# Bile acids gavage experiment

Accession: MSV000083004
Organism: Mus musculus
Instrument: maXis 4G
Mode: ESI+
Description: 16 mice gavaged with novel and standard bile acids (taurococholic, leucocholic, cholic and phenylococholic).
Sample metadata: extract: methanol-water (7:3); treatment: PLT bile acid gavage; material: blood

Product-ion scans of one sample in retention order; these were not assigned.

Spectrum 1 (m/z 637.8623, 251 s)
171.1512   11
199.1447   14
199.1808   60
227.1754   100
228.1775   14
312.2262   12
326.2424   56
327.2450   15
397.3125   11
425.3081   20

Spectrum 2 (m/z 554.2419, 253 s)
120.0883   4
136.0808   4
148.0020   5
175.1216   4
187.1424   4
500.2136   9
518.2267   15
536.2338   40
537.2286   10
554.2436   100

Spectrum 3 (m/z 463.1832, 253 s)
127.0529   5
185.1662   5
199.0405   5
255.1127   5
287.1349   10
351.1661   5
352.8708   7
368.8876   7
383.4559   6
463.1823   100

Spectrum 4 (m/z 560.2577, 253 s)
113.1143   5
127.0857   7
175.0160   6
297.1462   6
325.2505   5
383.9357   6
459.5403   8
554.2612   9
558.2359   7
560.2608   100

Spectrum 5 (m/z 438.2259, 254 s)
86.1000   4
88.0472   3
127.0394   4
145.0298   15
149.0846   4
159.0936   5
177.0561   100
236.9653   3
265.1539   20
390.8616   4

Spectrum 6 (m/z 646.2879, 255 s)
229.1430   3
257.1919   3
522.9743   3
536.2133   3
554.2415   100
555.2485   17
556.2446   7
572.2545   3
644.0086   26
646.2962   5

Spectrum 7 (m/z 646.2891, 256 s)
120.0840   7
129.1053   6
536.2371   5
554.1410   4
554.2474   100
555.2500   40
556.2504   6
572.2590   9
573.2494   5
644.0018   11

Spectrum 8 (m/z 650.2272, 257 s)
132.1059   9
333.0624   8
534.2018   10
552.2056   25
553.2079   9
554.2430   100
555.2465   46
556.2504   17
570.2134   14
572.2578   27

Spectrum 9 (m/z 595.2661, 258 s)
536.2340   10
537.2274   4
554.2438   100
555.2480   28
556.2396   9
572.2552   36
573.2527   7
574.2483   2

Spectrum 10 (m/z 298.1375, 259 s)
95.0888   9
119.0910   13
147.1219   5
161.1339   5
163.9712   27
181.9813   33
182.9874   7
199.9897   100
218.0012   35
240.9948   12

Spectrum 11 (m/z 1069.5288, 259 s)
462.2572   13
480.2772   40
500.2120   16
538.2766   100
539.2855   23
560.2682   24
997.4980   46
998.5005   28
1015.5019   29
1069.5435   25

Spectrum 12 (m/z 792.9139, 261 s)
126.0270   13
337.2543   13
462.2549   38
463.2691   13
480.2756   100
481.2885   25
498.2909   22
502.2595   16
538.2795   91
539.2833   23
